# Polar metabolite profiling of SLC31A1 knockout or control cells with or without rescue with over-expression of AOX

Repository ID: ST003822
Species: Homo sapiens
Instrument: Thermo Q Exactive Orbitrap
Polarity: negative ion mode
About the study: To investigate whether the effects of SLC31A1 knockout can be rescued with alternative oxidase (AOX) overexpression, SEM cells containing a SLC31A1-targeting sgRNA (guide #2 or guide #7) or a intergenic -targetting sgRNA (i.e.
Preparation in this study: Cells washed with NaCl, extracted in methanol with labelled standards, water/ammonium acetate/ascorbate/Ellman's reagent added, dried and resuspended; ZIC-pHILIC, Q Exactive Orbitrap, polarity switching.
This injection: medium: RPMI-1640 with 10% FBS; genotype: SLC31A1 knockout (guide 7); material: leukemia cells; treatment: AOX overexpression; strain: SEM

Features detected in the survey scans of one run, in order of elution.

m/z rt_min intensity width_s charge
135.945 0.10 2.4e5 11 -
80.965 0.15 3.5e5 27 -
135.945 0.50 2.3e5 11 -
135.945 0.69 2.2e5 4 -
91.022 0.74 3.0e5 10 1
80.965 0.79 3.4e5 24 -
121.030 0.79 2.8e5 19 -
135.945 1.40 2.1e5 12 -
819.524 1.45 1.4e5 6 1
865.510 1.45 1.1e5 6 -
867.524 1.45 8.1e4 6 1
834.534 1.48 4.5e5 9 1
747.522 1.48 3.4e5 11 -
484.306 1.48 3.1e5 9 -
810.534 1.48 2.3e5 9 -
775.555 1.48 1.4e5 12 -
534.302 1.48 1.1e5 11 1
465.305 1.50 7.0e4 6 1
883.541 1.50 6.6e5 11 1
836.552 1.50 4.2e5 9 1
838.568 1.50 3.0e5 9 1
861.558 1.50 2.6e5 11 -
812.550 1.50 2.2e5 7 1
911.571 1.50 1.5e5 6 1
98.398 1.50 1.3e5 7 -
909.556 1.50 7.4e4 6 -
311.169 1.52 1.3e6 9 1
654.305 1.52 9.9e5 9 1
434.310 1.52 9.0e4 9 -
788.552 1.53 1.5e6 9 1
325.185 1.53 1.2e6 9 1
297.154 1.53 6.3e5 9 1
760.520 1.53 3.8e5 9 1
786.535 1.53 3.6e5 7 1
312.291 1.53 3.3e5 10 1
339.201 1.53 2.7e5 10 -
863.572 1.53 2.6e5 9 -
626.274 1.53 2.0e5 7 -
857.526 1.53 2.0e5 7 1
393.770 1.53 1.4e5 10 -
811.538 1.53 1.4e5 11 -
913.586 1.53 1.3e5 7 -
776.563 1.53 1.2e5 16 -
298.943 1.53 1.1e5 7 -
265.148 1.53 1.1e5 6 -
282.280 1.53 1.0e5 9 -
449.250 1.53 7.4e4 4 -
766.547 1.55 9.9e5 28 1
276.988 1.55 9.3e5 9 1
275.979 1.55 7.3e5 9 -
750.551 1.55 5.5e5 43 1
722.518 1.55 5.0e5 15 1
764.530 1.55 4.9e5 12 1
224.003 1.55 4.8e5 6 -
352.971 1.55 4.8e5 11 1
259.984 1.55 4.1e5 8 -
447.136 1.55 3.9e5 9 -
284.260 1.55 3.8e5 9 -
168.966 1.55 3.3e5 10 -
748.534 1.55 3.3e5 16 1
485.992 1.55 3.0e5 8 -
94.114 1.55 2.8e5 6 -
742.543 1.55 2.7e5 45 -
290.991 1.55 2.4e5 7 -
426.990 1.55 2.1e5 4 -
366.983 1.55 2.0e5 11 -
746.517 1.55 1.9e5 6 -
257.990 1.55 1.9e5 10 -
269.249 1.55 1.8e5 10 -
422.772 1.55 1.8e5 6 -
135.986 1.55 1.6e5 9 -
506.979 1.55 1.6e5 10 -
334.002 1.55 1.5e5 10 -
738.512 1.55 1.4e5 12 -
108.003 1.55 1.3e5 10 -
316.012 1.55 1.3e5 6 -
328.287 1.55 1.3e5 7 -
154.985 1.55 1.2e5 6 -
229.987 1.55 1.2e5 7 -
416.948 1.55 1.1e5 6 -
150.015 1.55 1.1e5 7 -
253.217 1.55 1.1e5 12 -
230.995 1.55 1.1e5 9 -
154.994 1.55 9.5e4 7 -
154.963 1.55 9.0e4 10 -
303.016 1.55 8.6e4 4 -
184.961 1.55 8.2e4 4 -
265.029 1.57 1.1e6 10 1
260.993 1.57 4.3e5 11 1
281.249 1.57 4.3e5 12 1
336.017 1.57 2.3e5 10 -
383.000 1.57 2.1e5 9 -
388.062 1.57 1.5e5 6 -
289.980 1.57 1.1e5 4 -
327.164 1.57 7.4e4 7 -
288.016 1.57 7.3e4 6 -
180.013 1.57 7.7e5 10 -
391.025 1.57 4.1e5 11 1
212.003 1.57 3.5e5 28 -
151.981 1.57 2.5e5 15 -
